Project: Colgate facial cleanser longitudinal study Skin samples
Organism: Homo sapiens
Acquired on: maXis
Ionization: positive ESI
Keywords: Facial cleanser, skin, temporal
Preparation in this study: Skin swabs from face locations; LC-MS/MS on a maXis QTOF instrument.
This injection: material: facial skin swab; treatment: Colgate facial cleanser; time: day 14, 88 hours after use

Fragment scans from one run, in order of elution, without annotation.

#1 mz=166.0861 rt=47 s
[97.990:6]
[105.962:8]
[120.082:100]
[121.078:6]
[143.999:19]
[149.060:11]
[149.951:9]
[166.086:81]

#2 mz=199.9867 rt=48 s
[84.958:26]
[87.042:18]
[96.937:28]
[111.084:19]
[158.964:34]
[173.129:22]
[175.974:30]
[176.015:19]
[176.971:100]
[177.959:29]
[177.977:40]
[181.087:18]
[183.101:47]
[197.133:18]

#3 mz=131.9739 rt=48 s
[113.062:13]
[113.962:36]
[114.955:3]
[116.032:15]
[131.975:100]

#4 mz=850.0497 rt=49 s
[258.969:5]
[317.935:4]
[451.956:5]
[471.959:6]
[523.966:6]
[544.997:5]
[563.970:4]
[583.988:4]
[586.970:4]
[675.968:5]
[695.991:7]
[808.004:100]
[809.002:14]
[850.053:44]

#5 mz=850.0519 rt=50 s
[228.915:4]
[236.962:4]
[245.938:4]
[368.984:4]
[431.939:6]
[523.950:5]
[544.954:4]
[639.416:4]
[655.981:4]
[675.979:17]
[808.002:100]
[809.010:21]
[809.987:4]
[850.042:35]

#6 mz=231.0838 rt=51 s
[97.096:6]
[117.079:6]
[152.947:9]
[162.968:3]
[167.097:4]
[181.161:4]
[186.162:4]
[189.978:4]
[191.969:3]
[229.129:3]
[231.085:100]

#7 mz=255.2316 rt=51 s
[101.062:22]
[123.120:22]
[128.146:25]
[153.129:26]
[167.145:28]
[181.155:43]
[191.177:26]
[215.203:31]
[219.214:32]
[231.986:29]
[232.995:24]
[236.159:20]
[237.223:100]
[255.234:71]

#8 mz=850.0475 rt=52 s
[245.933:4]
[299.925:4]
[359.964:4]
[368.979:4]
[440.015:5]
[471.949:5]
[501.039:4]
[543.954:4]
[563.949:7]
[592.038:4]
[675.977:14]
[807.997:100]
[809.000:31]
[850.044:55]

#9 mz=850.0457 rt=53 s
[227.924:6]
[254.977:6]
[319.932:7]
[451.956:9]
[452.938:7]
[460.991:7]
[541.977:7]
[543.965:7]
[563.970:6]
[675.969:19]
[808.004:100]
[809.008:12]
[810.009:6]
[850.053:30]

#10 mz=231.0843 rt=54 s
[116.071:7]
[132.101:6]
[148.021:3]
[182.916:9]
[184.114:6]
[207.035:6]
[213.108:3]
[214.151:4]
[229.156:2]
[231.085:100]

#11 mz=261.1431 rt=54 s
[197.129:23]
[235.069:30]
[242.158:73]
[243.137:100]
[243.223:13]
[244.128:38]
[257.202:8]
[258.880:18]

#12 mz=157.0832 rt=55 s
[97.068:12]
[125.001:13]
[157.081:100]
